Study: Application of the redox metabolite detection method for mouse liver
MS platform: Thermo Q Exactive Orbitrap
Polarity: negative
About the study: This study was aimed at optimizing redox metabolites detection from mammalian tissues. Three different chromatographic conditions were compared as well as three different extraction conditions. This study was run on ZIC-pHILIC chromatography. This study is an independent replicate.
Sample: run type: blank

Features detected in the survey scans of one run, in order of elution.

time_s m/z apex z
1201 256.890 1.4e4 -
1201 72.970 1.2e4 -
1201 293.891 1.2e4 -
1202 125.024 1.9e4 -
1202 201.113 1.5e4 -
1202 83.014 1.2e4 -
1202 323.874 1.2e4 -
1202 163.040 1.2e4 -
1204 143.035 2.2e4 -
1204 115.004 2.1e4 -
1204 221.155 1.7e4 -
1204 320.896 1.6e4 -
1204 174.954 1.6e4 -
1204 249.171 1.5e4 -
1204 267.233 1.5e4 -
1204 123.045 1.4e4 -
1204 300.894 1.3e4 -
1204 242.221 1.2e4 -
1204 114.952 1.2e4 -
1204 238.128 1.2e4 -
1205 130.087 1.8e4 -
1205 306.897 1.8e4 -
1205 352.869 1.7e4 -
1205 97.030 1.6e4 -
1205 308.883 1.6e4 -
1205 139.077 1.5e4 -
1205 228.926 1.3e4 -
1205 179.056 1.3e4 -
1205 353.877 1.2e4 -
1205 166.066 1.2e4 -
1205 524.831 1.2e4 -
1207 361.865 2.1e4 -
1207 126.020 1.8e4 -
1207 118.927 1.6e4 -
1207 342.874 1.3e4 -
1208 323.874 1.5e4 -
1208 436.840 1.5e4 -
1208 299.888 1.5e4 -
1208 80.012 1.3e4 -
1210 299.044 1.8e4 -
